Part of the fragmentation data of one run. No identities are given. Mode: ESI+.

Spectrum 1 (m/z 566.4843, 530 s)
Mass;norm. int.
226.1632;542
262.2274;691
269.1723;567
284.2240;989
295.2334;542
308.2299;879
548.5347;999
564.4197;502
564.4496;666
566.4822;885

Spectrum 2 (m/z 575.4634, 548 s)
Mass;norm. int.
189.1093;158
263.2306;238
277.1866;139
277.2147;529
291.1930;179
295.2236;473
457.3540;149
573.3474;148
573.4391;999
575.4664;292

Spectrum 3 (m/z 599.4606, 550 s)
Mass;norm. int.
213.1518;54
239.1679;61
317.2086;52
319.2138;113
411.2792;98
411.3566;999
412.3648;336
597.3920;83
597.4479;146
599.4581;714

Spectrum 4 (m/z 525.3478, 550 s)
Mass;norm. int.
178.1250;93
224.1960;283
225.1944;110
243.0915;107
260.2255;144
270.1870;124
289.1694;93
299.2525;146
522.4140;108
525.3535;999

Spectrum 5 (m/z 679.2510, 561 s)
Mass;norm. int.
156.1180;208
284.2668;200
337.1042;904
338.1203;210
365.0591;179
365.1250;999
366.1291;360
379.2313;189
676.5255;373
677.5359;308

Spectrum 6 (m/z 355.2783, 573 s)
Mass;norm. int.
189.1350;59
211.8027;66
317.2926;209
335.2681;144
338.3236;222
351.6571;69
353.2682;100
355.2780;999

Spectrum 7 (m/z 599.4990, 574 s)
Mass;norm. int.
145.0556;104
183.1392;129
269.2379;90
279.1991;91
297.2338;176
297.2581;97
393.2690;92
597.4345;157
597.4810;110
599.4999;999

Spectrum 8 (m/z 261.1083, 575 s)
Mass;norm. int.
147.1229;100
172.1209;35
259.4722;33
261.1061;999

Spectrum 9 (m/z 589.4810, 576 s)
Mass;norm. int.
121.1040;162
179.1384;290
180.1507;210
277.2132;447
295.2621;999
296.2560;220
335.2616;636
336.2608;449
587.4628;115
589.4778;179

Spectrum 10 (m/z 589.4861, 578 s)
Mass;norm. int.
275.1997;133
277.1640;133
277.2138;633
295.2637;999
296.2631;209
333.2458;212
335.2487;624
353.2653;139
587.4628;280
589.4836;407

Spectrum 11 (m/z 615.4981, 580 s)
Mass;norm. int.
117.0885;402
211.1351;295
267.2218;259
273.2539;262
321.2670;575
323.2917;478
335.2528;978
447.2825;316
612.4522;284
615.4915;999

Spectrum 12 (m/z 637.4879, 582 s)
Mass;norm. int.
229.1349;729
279.1220;556
293.1734;608
314.0758;458
323.2855;458
324.3036;999
337.1095;481
463.3727;481
622.5864;511
634.4779;676

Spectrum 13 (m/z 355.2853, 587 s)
Mass;norm. int.
100.1202;54
273.8830;57
280.0657;54
293.8276;57
355.2852;999

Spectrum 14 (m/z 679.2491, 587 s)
Mass;norm. int.
277.2193;83
283.2553;83
323.2935;322
324.2941;125
335.2535;199
337.1002;320
338.1089;91
365.0723;104
365.1355;999
617.5107;91

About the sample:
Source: Homo sapiens
Acquired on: maXis
Preparation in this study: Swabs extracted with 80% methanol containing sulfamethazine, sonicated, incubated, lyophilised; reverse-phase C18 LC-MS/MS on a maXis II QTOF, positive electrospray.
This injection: extract: 80% methanol; clinical group: deceased; treatment: decomposition of donor body outdoors; material: skin swab; method: reverse phase C18, positive ESI, maXis II
Project: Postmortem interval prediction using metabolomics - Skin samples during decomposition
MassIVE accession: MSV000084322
